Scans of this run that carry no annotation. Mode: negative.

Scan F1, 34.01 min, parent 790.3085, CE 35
Mz 599.319 y 12 | Mz 600.205 y 22 | Mz 661.415 y 12 | Mz 675.215 y 10 | Mz 697.866 y 13 | Mz 728.365 y 19 | Mz 750.338 y 17 | Mz 754.792 y 32 | Mz 755.474 y 81 | Mz 766.244 y 12 | Mz 771.420 y 49 | Mz 772.420 y 1000

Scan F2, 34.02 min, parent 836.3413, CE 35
Mz 304.189 y 22 | Mz 308.022 y 15 | Mz 326.011 y 42 | Mz 522.660 y 45 | Mz 539.504 y 66 | Mz 557.543 y 73 | Mz 565.300 y 43 | Mz 611.312 y 11 | Mz 619.403 y 28 | Mz 637.176 y 200 | Mz 655.238 y 560 | Mz 655.888 y 24 | Mz 691.998 y 19 | Mz 703.450 y 65 | Mz 711.315 y 22 | Mz 721.392 y 36 | Mz 724.751 y 12 | Mz 738.324 y 20 | Mz 774.231 y 52 | Mz 781.503 y 11 | Mz 782.109 y 38 | Mz 783.321 y 31 | Mz 790.022 y 15 | Mz 791.085 y 57 | Mz 798.088 y 11 | Mz 800.245 y 222 | Mz 801.397 y 253 | Mz 804.546 y 49 | Mz 805.984 y 37 | Mz 813.970 y 128 | Mz 818.334 y 1000 | Mz 819.047 y 86 | Mz 819.735 y 34 | Mz 820.766 y 80 | Mz 827.920 y 23

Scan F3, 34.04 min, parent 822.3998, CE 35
Mz 606.538 y 12 | Mz 663.492 y 56 | Mz 681.955 y 12 | Mz 707.376 y 36 | Mz 742.430 y 20 | Mz 743.622 y 50 | Mz 760.389 y 474 | Mz 761.255 y 14 | Mz 764.025 y 15 | Mz 769.458 y 23 | Mz 778.533 y 1000 | Mz 800.093 y 16 | Mz 801.154 y 14 | Mz 803.720 y 31 | Mz 804.404 y 189

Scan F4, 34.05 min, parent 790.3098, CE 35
Mz 475.833 y 38 | Mz 600.409 y 12 | Mz 675.208 y 32 | Mz 745.281 y 11 | Mz 753.299 y 12 | Mz 754.366 y 65 | Mz 755.481 y 106 | Mz 768.477 y 26 | Mz 772.266 y 1000 | Mz 773.182 y 20 | Mz 774.490 y 14

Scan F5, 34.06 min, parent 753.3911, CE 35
Mz 250.202 y 1000 | Mz 260.024 y 29 | Mz 308.015 y 55 | Mz 347.050 y 45 | Mz 405.396 y 105 | Mz 443.862 y 60 | Mz 446.436 y 75 | Mz 447.457 y 28 | Mz 462.148 y 52 | Mz 481.390 y 22 | Mz 496.777 y 21 | Mz 510.686 y 31 | Mz 515.443 y 624 | Mz 523.616 y 18 | Mz 576.446 y 18 | Mz 615.145 y 18 | Mz 618.196 y 47 | Mz 620.530 y 97 | Mz 632.009 y 17 | Mz 634.993 y 68 | Mz 638.540 y 20 | Mz 654.798 y 32 | Mz 660.581 y 118 | Mz 662.791 y 15 | Mz 695.486 y 22 | Mz 708.989 y 167 | Mz 716.177 y 78 | Mz 716.944 y 46 | Mz 718.093 y 46 | Mz 729.277 y 29 | Mz 732.100 y 19 | Mz 735.571 y 370 | Mz 736.602 y 61 | Mz 738.489 y 177 | Mz 742.696 y 33 | Mz 745.490 y 50

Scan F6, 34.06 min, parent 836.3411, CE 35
Mz 441.371 y 36 | Mz 442.528 y 13 | Mz 468.112 y 23 | Mz 510.053 y 17 | Mz 539.358 y 245 | Mz 557.546 y 12 | Mz 567.279 y 22 | Mz 576.243 y 27 | Mz 619.183 y 48 | Mz 620.311 y 38 | Mz 624.663 y 29 | Mz 637.514 y 129 | Mz 638.292 y 127 | Mz 642.133 y 50 | Mz 655.342 y 466 | Mz 662.974 y 13 | Mz 701.576 y 14 | Mz 716.536 y 21 | Mz 721.424 y 27 | Mz 741.882 y 13 | Mz 765.572 y 49 | Mz 773.509 y 27 | Mz 783.331 y 84 | Mz 784.054 y 21 | Mz 790.019 y 16 | Mz 791.527 y 48 | Mz 792.644 y 182 | Mz 800.418 y 393 | Mz 801.399 y 239 | Mz 802.688 y 31 | Mz 814.258 y 134 | Mz 817.834 y 424 | Mz 818.532 y 1000 | Mz 819.446 y 60 | Mz 821.489 y 40 | Mz 826.458 y 51

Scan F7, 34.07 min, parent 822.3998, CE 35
Mz 423.288 y 20 | Mz 491.385 y 22 | Mz 605.038 y 11 | Mz 606.453 y 22 | Mz 623.579 y 19 | Mz 634.985 y 20 | Mz 642.545 y 15 | Mz 663.418 y 45 | Mz 664.494 y 60 | Mz 700.468 y 20 | Mz 705.963 y 17 | Mz 707.420 y 99 | Mz 708.311 y 11 | Mz 725.744 y 18 | Mz 743.371 y 36 | Mz 749.263 y 15 | Mz 760.448 y 342 | Mz 761.450 y 245 | Mz 762.529 y 47 | Mz 778.377 y 1000 | Mz 779.595 y 603 | Mz 786.179 y 46 | Mz 787.361 y 29 | Mz 788.297 y 15 | Mz 791.705 y 31 | Mz 793.396 y 11 | Mz 800.561 y 77 | Mz 801.480 y 23 | Mz 804.679 y 144 | Mz 805.447 y 106 | Mz 806.532 y 13 | Mz 807.816 y 30 | Mz 813.610 y 50

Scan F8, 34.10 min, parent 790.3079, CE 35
Mz 746.018 y 16 | Mz 753.418 y 12 | Mz 754.501 y 54 | Mz 755.371 y 56 | Mz 772.270 y 1000 | Mz 775.445 y 13

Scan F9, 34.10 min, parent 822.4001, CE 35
Mz 463.967 y 59 | Mz 465.272 y 12 | Mz 491.323 y 23 | Mz 506.074 y 14 | Mz 509.503 y 35 | Mz 516.418 y 56 | Mz 528.671 y 13 | Mz 572.291 y 11 | Mz 580.281 y 10 | Mz 606.210 y 40 | Mz 645.381 y 11 | Mz 659.724 y 35 | Mz 663.478 y 110 | Mz 667.421 y 17 | Mz 675.315 y 11 | Mz 689.542 y 11 | Mz 707.431 y 19 | Mz 708.534 y 17 | Mz 742.508 y 45 | Mz 743.273 y 46 | Mz 754.764 y 13 | Mz 760.382 y 415 | Mz 761.606 y 27 | Mz 764.580 y 19 | Mz 778.398 y 1000 | Mz 785.893 y 11 | Mz 787.432 y 49 | Mz 790.600 y 46 | Mz 791.860 y 42 | Mz 796.655 y 25 | Mz 799.315 y 34 | Mz 800.484 y 61 | Mz 803.647 y 77 | Mz 804.385 y 125 | Mz 806.271 y 20 | Mz 812.506 y 10

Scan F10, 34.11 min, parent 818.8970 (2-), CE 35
Mz 539.649 y 12 | Mz 567.412 y 15 | Mz 611.941 y 20 | Mz 661.172 y 16 | Mz 663.603 y 16 | Mz 678.568 y 40 | Mz 685.599 y 52 | Mz 687.469 y 47 | Mz 694.513 y 49 | Mz 713.353 y 23 | Mz 718.476 y 27 | Mz 727.716 y 66 | Mz 736.363 y 186 | Mz 737.361 y 26 | Mz 752.604 y 22 | Mz 761.914 y 13 | Mz 783.648 y 61 | Mz 787.895 y 16 | Mz 792.227 y 136 | Mz 796.331 y 26 | Mz 797.430 y 30 | Mz 801.042 y 1000 | Mz 802.154 y 42 | Mz 809.693 y 51 | Mz 1193.694 y 11 | Mz 1291.968 y 45 | Mz 1309.538 y 17

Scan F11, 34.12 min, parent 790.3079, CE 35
Mz 238.009 y 13 | Mz 376.275 y 27 | Mz 588.379 y 32 | Mz 601.283 y 11 | Mz 618.067 y 15 | Mz 633.694 y 13 | Mz 669.085 y 57 | Mz 675.667 y 41 | Mz 676.456 y 18 | Mz 678.317 y 58 | Mz 701.169 y 11 | Mz 724.410 y 27 | Mz 725.752 y 14 | Mz 728.232 y 13 | Mz 729.043 y 22 | Mz 741.236 y 19 | Mz 745.072 y 11 | Mz 746.367 y 34 | Mz 747.012 y 12 | Mz 748.973 y 27 | Mz 751.422 y 31 | Mz 755.331 y 24 | Mz 756.390 y 138 | Mz 758.353 y 26 | Mz 759.832 y 25 | Mz 761.112 y 31 | Mz 767.616 y 26 | Mz 768.826 y 76 | Mz 769.561 y 55 | Mz 772.294 y 359 | Mz 773.372 y 1000 | Mz 781.985 y 20

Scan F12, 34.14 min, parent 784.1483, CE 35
Mz 346.036 y 330 | Mz 437.066 y 1000 | Mz 502.387 y 46 | Mz 586.253 y 18 | Mz 634.795 y 22 | Mz 676.680 y 36 | Mz 726.032 y 13 | Mz 737.812 y 29 | Mz 739.902 y 39 | Mz 747.484 y 20 | Mz 748.529 y 40 | Mz 752.618 y 44 | Mz 765.985 y 68 | Mz 766.843 y 57 | Mz 767.591 y 18 | Mz 768.871 y 60 | Mz 769.580 y 91 | Mz 772.412 y 50 | Mz 775.241 y 25

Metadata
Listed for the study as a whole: food metagenome, blank sample
Mass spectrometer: LTQ-FT (Thermo Fisher Scientific)
This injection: organism: food metagenome; food: Pork sausage Vienna
Data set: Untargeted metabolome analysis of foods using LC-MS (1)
